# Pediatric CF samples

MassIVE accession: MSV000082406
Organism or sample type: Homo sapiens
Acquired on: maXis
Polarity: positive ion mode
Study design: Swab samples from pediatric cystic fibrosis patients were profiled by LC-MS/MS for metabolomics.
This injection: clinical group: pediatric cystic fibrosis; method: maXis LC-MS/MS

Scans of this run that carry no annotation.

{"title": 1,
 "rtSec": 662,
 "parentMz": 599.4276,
 "productMz": [81.0677,123.1126,159.0731,179.1003,217.1233,315.1476,317.1759,319.1863,365.1292,411.3661,412.3624,443.3477,444.3488,485.3565],
 "rel_int": [9.7,11.0,14.8,10.0,10.9,9.7,26.0,100.0,17.3,12.4,20.0,51.2,13.6,13.9]}

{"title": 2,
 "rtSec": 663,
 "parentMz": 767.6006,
 "productMz": [133.0816,184.0711,203.1772,260.2328,283.2572,283.3442,284.2598,308.2660,309.0164,337.1040,485.2750,764.5680,765.5759,767.5966],
 "rel_int": [6.6,14.1,5.9,9.7,43.6,6.1,14.2,9.3,6.8,9.4,6.4,25.6,42.0,100.0]}

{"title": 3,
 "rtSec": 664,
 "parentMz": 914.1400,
 "productMz": [117.0872,175.1286,233.1717,244.1629,287.1836,291.2101,292.2107,349.2621,367.2636,407.2968,417.2412,465.3477,911.6633,914.1468],
 "rel_int": [35.8,51.1,45.2,37.3,17.1,20.1,17.4,17.8,16.8,22.3,18.1,17.3,70.9,100.0]}

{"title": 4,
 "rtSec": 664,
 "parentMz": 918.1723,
 "productMz": [117.0877,157.1178,159.1363,175.1328,229.1427,233.1727,291.2155,367.2830,407.2930,563.3718,674.4998,914.1304,914.6414,916.6213],
 "rel_int": [53.2,77.9,38.5,70.2,30.9,100.0,42.3,31.4,30.4,26.4,29.2,28.4,48.2,94.4]}

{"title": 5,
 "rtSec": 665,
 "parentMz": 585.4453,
 "productMz": [201.1291,265.1701,275.1624,283.2585,299.1431,301.1745,302.1792,303.1535,303.1900,305.1621,330.2085,334.2521,583.4582,585.4508],
 "rel_int": [8.0,7.5,8.7,21.3,7.9,100.0,29.3,9.4,9.1,12.6,7.6,7.8,30.6,29.6]}

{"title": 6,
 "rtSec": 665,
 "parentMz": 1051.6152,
 "productMz": [193.1633,245.2232,258.1503,447.2726,454.0395,501.3928,624.0962,639.2264,769.3681,770.3613,943.6644,1048.1853,1049.5970,1051.6149],
 "rel_int": [3.0,2.6,2.7,3.0,2.6,2.7,2.5,5.4,3.4,2.7,2.8,3.0,18.4,100.0]}

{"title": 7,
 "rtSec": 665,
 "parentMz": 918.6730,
 "productMz": [117.0868,157.1183,175.1301,233.1700,273.1838,291.2108,309.2297,447.2906,500.3744,523.3797,737.4982,915.1422,916.6163,917.1202],
 "rel_int": [68.5,40.3,78.4,55.0,36.0,68.9,37.1,35.6,31.9,26.9,24.7,29.8,100.0,76.2]}

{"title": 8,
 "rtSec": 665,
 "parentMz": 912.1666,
 "productMz": [87.0382,115.0708,117.0854,175.1319,233.1689,258.1612,261.1769,284.6984,287.1805,291.2131,600.4269,909.6293,909.6953,912.1560],
 "rel_int": [22.9,21.6,32.5,83.2,100.0,19.8,23.7,27.5,30.3,29.2,20.9,32.2,29.9,49.7]}

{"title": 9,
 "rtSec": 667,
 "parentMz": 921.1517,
 "productMz": [115.0713,117.0865,157.1181,159.1308,175.1298,204.1509,215.1390,233.1708,291.2151,349.2565,389.2469,407.3027,465.3436,917.1171],
 "rel_int": [40.8,41.5,45.0,16.8,100.0,20.1,17.6,74.2,29.5,20.9,21.1,28.9,19.3,30.5]}

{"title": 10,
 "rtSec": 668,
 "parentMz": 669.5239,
 "productMz": [159.1136,161.0877,247.1520,323.2490,325.1953,365.1340,385.2339,386.2366,387.2418,666.4711,666.5640,667.5150,667.5712,669.5231],
 "rel_int": [8.1,8.3,8.7,14.0,30.5,65.6,11.8,7.3,11.8,7.6,13.7,23.4,15.1,100.0]}

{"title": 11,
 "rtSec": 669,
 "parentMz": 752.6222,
 "productMz": [133.0808,227.1970,228.1998,283.2598,311.2903,353.2260,750.5847,752.6183],
 "rel_int": [3.1,100.0,14.9,5.9,3.3,3.2,4.3,24.7]}

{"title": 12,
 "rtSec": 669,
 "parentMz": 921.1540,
 "productMz": [115.0705,117.0867,157.1186,175.1278,186.1154,233.1718,291.2132,407.2956,737.4974,790.5913,795.5333,917.1096,917.6351,918.6259],
 "rel_int": [27.9,88.3,32.2,75.4,30.3,100.0,52.3,47.1,29.5,27.7,29.4,36.6,32.4,64.9]}

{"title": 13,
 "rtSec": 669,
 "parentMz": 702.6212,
 "productMz": [133.0828,184.0681,249.1473,307.2641,309.2747,310.2826,311.2929,337.2706,365.1374,417.2194,419.2386,437.3214,529.4333,699.5187],
 "rel_int": [5.9,4.8,4.8,5.8,100.0,9.4,16.4,11.6,20.3,3.7,4.8,3.9,3.6,5.6]}

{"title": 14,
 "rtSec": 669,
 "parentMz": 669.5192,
 "productMz": [169.1176,279.2261,313.1946,323.2579,325.1910,341.3035,365.1324,385.2281,387.2499,413.3165,666.5629,667.5034,667.5717,669.5215],
 "rel_int": [6.5,6.6,6.5,8.5,12.2,7.6,52.9,14.6,7.2,8.0,12.8,9.9,6.4,100.0]}

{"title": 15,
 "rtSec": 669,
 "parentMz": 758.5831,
 "productMz": [184.0681,209.1528,221.1343,227.1964,283.2596,323.2569,409.2666,411.3529,445.2301,488.8878,623.4614,755.5159,756.5341,758.5775],
 "rel_int": [25.6,11.1,9.5,15.7,11.6,21.9,7.6,7.0,18.5,8.2,6.9,10.8,6.9,100.0]}

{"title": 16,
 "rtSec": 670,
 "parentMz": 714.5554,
 "productMz": [229.2017,232.9028,283.2599,307.2573,323.2523,324.2642,343.2427,447.3242,628.7584,645.4429,711.5182,711.5743,712.5399,714.5530],
 "rel_int": [9.9,10.6,9.9,19.9,30.5,14.6,9.2,9.9,9.3,11.2,14.3,12.4,14.6,100.0]}

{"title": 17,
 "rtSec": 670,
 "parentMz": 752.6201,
 "productMz": [227.1972,228.2009,749.5712,752.6181],
 "rel_int": [100.0,20.3,6.1,20.6]}

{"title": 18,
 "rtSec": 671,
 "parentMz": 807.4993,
 "productMz": [309.2780,337.1023,338.1029,381.2589,493.3834,494.3874,495.3912],
 "rel_int": [5.4,42.2,6.5,6.7,100.0,35.3,9.9]}

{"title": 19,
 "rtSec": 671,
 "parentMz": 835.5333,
 "productMz": [151.1078,365.1324,366.1384,381.2591,493.3854,494.3857,495.3862,831.5901,833.5982],
 "rel_int": [3.2,70.8,22.8,3.3,100.0,32.7,7.0,3.3,3.9]}

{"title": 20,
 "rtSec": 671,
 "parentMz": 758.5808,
 "productMz": [90.9720,184.0747,227.1992,283.2504,307.2596,323.2586,339.2832,363.2127,445.2564,754.6099,755.5802,756.5201,756.5731,758.5790],
 "rel_int": [8.6,25.7,7.7,11.1,12.3,36.0,9.7,8.0,8.6,10.0,12.1,8.1,15.9,100.0]}

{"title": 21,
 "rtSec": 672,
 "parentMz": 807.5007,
 "productMz": [337.1027,338.1061,381.2646,493.3856,494.3887,495.3921],
 "rel_int": [33.3,3.7,4.0,100.0,28.1,3.9]}

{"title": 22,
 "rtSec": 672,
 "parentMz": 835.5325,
 "productMz": [309.2721,365.1349,366.1384,381.2560,493.3848,494.3863,495.3824],
 "rel_int": [3.7,79.5,11.1,5.6,100.0,26.6,5.6]}

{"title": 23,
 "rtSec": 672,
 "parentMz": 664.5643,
 "productMz": [133.0816,151.1044,163.0882,183.0979,190.1626,227.1974,228.2025,249.1462,255.2265,365.1336,366.1447,553.3406,661.4897,662.5093],
 "rel_int": [4.1,4.8,3.7,3.4,3.8,100.0,18.5,3.8,4.3,14.5,3.8,3.7,10.5,3.7]}

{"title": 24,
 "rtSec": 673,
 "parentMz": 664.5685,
 "productMz": [151.1128,227.1990,228.2021,247.1670,311.2856,325.1933,343.2150,365.1330,383.2187,661.5083,662.5063],
 "rel_int": [4.1,100.0,20.9,3.3,3.6,6.4,4.3,14.7,5.1,12.2,7.5]}

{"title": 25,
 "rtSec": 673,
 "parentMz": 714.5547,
 "productMz": [134.0909,228.2046,278.2484,307.2631,323.2547,341.1150,341.1988,405.2155,455.3211,493.3877,710.6000,711.5163,711.5876,714.5570],
 "rel_int": [7.2,9.9,7.8,21.0,28.6,8.0,7.6,9.6,7.2,8.1,9.0,16.3,8.1,100.0]}

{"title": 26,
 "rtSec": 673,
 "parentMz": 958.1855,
 "productMz": [117.0881,157.1191,159.1333,175.1289,215.1650,251.1799,273.1857,349.2556,493.3846,679.4626,955.7062,955.7737,956.2194,958.1763],
 "rel_int": [68.4,38.2,43.7,69.4,39.1,46.5,53.7,45.2,62.9,55.2,58.5,37.5,39.5,100.0]}

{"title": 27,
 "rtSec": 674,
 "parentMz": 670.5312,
 "productMz": [277.2119,307.2639,308.2568,323.2517,325.1992,326.2692,357.2797,358.2826,365.1343,366.1386,667.4907,667.5704,668.5267,670.5274],
 "rel_int": [12.0,30.1,16.0,25.3,11.4,10.8,37.4,15.2,32.3,13.5,23.0,11.3,14.2,100.0]}

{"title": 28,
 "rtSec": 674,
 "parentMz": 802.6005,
 "productMz": [117.0872,177.1129,184.0699,337.1036,380.2496,467.3115,493.3837,496.3252,505.3389,506.3385,525.3485,612.4043,737.5021,795.5334],
 "rel_int": [35.5,14.1,20.9,18.8,17.9,27.2,100.0,34.8,22.6,16.4,28.6,14.9,26.6,23.8]}

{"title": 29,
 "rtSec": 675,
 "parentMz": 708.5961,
 "productMz": [133.0823,183.2075,227.1976,228.2024,283.2656,365.1340,366.1370,705.4972,708.5867],
 "rel_int": [4.3,4.7,100.0,17.4,4.3,24.8,7.0,3.1,16.1]}

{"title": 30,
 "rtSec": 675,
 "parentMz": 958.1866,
 "productMz": [115.0704,117.0855,157.1160,159.1366,175.1324,233.1737,291.2094,302.2023,447.3100,563.3734,679.4576,955.6984,956.2155,958.1823],
 "rel_int": [29.3,71.4,56.9,32.9,37.3,54.9,28.3,26.7,33.6,26.6,35.1,28.4,33.1,100.0]}
